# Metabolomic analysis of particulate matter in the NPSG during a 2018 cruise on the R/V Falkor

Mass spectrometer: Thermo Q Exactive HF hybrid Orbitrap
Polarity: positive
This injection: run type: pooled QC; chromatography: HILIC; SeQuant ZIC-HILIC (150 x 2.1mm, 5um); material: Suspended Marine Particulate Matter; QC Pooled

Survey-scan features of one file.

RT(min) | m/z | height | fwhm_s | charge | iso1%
0.13 | 136.087 | 1.1e6 | 4 | - | -
0.13 | 108.056 | 9.7e5 | 4 | - | -
0.13 | 128.082 | 8.8e5 | 3 | - | -
0.13 | 138.103 | 8.7e5 | 3 | - | -
0.13 | 163.098 | 8.6e5 | 4 | - | -
0.13 | 165.114 | 8.1e5 | 4 | - | -
0.13 | 88.076 | 7.9e5 | 79 | - | -
0.13 | 154.098 | 7.2e5 | 3 | - | -
0.13 | 166.098 | 6.6e5 | 4 | - | -
0.13 | 150.103 | 6.6e5 | 4 | - | -
0.13 | 127.087 | 6.6e5 | 3 | - | -
0.13 | 152.082 | 6.2e5 | 4 | - | -
0.13 | 181.109 | 6.1e5 | 4 | - | -
0.13 | 75.056 | 5.1e5 | 6 | - | -
0.13 | 193.109 | 4.8e5 | 4 | - | -
0.13 | 130.098 | 4.7e5 | 4 | - | -
0.13 | 114.067 | 4.6e5 | 4 | - | -
0.13 | 141.102 | 4.5e5 | 4 | - | -
0.13 | 89.072 | 4.3e5 | 7 | - | -
0.13 | 139.087 | 3.8e5 | 4 | - | -
0.13 | 89.035 | 3.2e5 | 7 | - | -
0.13 | 113.108 | 3.2e5 | 9 | - | -
0.13 | 155.093 | 3.1e5 | 5 | - | -
0.13 | 220.119 | 3.1e5 | 4 | - | -
0.13 | 99.092 | 3.0e5 | 3 | - | -
0.13 | 116.082 | 3.0e5 | 3 | - | -
0.13 | 194.129 | 2.8e5 | 5 | - | -
0.13 | 131.082 | 2.5e5 | 4 | - | -
0.13 | 155.118 | 2.5e5 | 4 | - | -
0.13 | 148.087 | 2.4e5 | 4 | - | -
0.13 | 127.062 | 2.4e5 | 4 | - | -
0.13 | 165.077 | 2.4e5 | 4 | - | -
0.16 | 338.342 | 1.8e6 | 125 | 1 | 24
0.16 | 61.040 | 9.5e5 | 11 | - | -
0.16 | 97.065 | 8.9e5 | 385 | 1 | 7
0.16 | 169.086 | 8.0e5 | 147 | - | -
0.16 | 282.279 | 6.1e5 | 107 | 1 | 20
0.16 | 109.065 | 3.8e5 | 523 | - | -
0.16 | 99.045 | 2.9e5 | 516 | - | -
0.19 | 111.081 | 6.1e5 | 524 | 1 | 7
